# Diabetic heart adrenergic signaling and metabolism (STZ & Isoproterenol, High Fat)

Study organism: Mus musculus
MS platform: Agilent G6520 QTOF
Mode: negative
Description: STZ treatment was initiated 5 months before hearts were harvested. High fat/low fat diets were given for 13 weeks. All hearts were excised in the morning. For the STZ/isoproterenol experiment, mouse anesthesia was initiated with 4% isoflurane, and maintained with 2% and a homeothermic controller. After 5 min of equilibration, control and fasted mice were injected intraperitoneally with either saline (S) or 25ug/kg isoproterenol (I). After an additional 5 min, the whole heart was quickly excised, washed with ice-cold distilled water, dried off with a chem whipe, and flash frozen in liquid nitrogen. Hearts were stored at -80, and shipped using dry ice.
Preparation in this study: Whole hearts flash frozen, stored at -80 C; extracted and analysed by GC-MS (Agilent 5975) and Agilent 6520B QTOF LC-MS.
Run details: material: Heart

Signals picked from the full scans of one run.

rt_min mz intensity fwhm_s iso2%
9.39 458.828 1.6e3 33 -
9.39 298.842 1.4e3 81 -
9.39 274.053 1.0e3 9 -
9.39 420.777 9.2e2 83 -
9.39 314.813 7.4e2 51 -
9.39 526.741 6.8e2 55 -
9.40 194.925 1.1e3 12 -
9.42 235.000 1.0e3 38 -
9.42 265.030 8.4e2 29 -
9.42 272.997 7.9e2 28 -
9.44 204.971 1.6e3 66 -
9.44 452.815 1.0e3 16 -
9.44 222.931 9.6e2 65 -
9.47 346.848 1.6e3 81 -
9.47 249.038 1.1e3 38 -
9.47 305.024 6.9e2 10 -
9.49 516.787 1.2e3 63 -
9.49 394.853 9.5e2 67 -
9.49 345.092 9.0e2 24 -
9.49 193.055 8.9e2 11 -
9.49 262.873 7.6e2 5 -
9.50 364.814 1.8e3 76 -
9.50 230.922 9.6e2 78 -
9.50 367.245 7.5e2 9 -
9.52 354.859 1.5e3 41 -
9.54 470.779 1.1e3 50 -
9.54 328.901 7.3e2 13 -
9.55 98.953 1.4e3 99 -
9.55 316.809 8.6e2 40 -
9.57 118.970 8.0e2 14 -
9.57 506.830 7.0e2 55 -
9.59 452.811 1.0e3 14 -
9.59 462.766 9.0e2 66 -
9.60 404.807 1.4e3 68 -
9.60 458.826 1.3e3 22 -
9.60 204.914 1.1e3 34 -
9.60 498.818 8.0e2 34 -
9.62 161.010 8.2e2 13 -
9.62 440.863 7.1e2 40 -
9.64 518.776 7.4e2 12 -
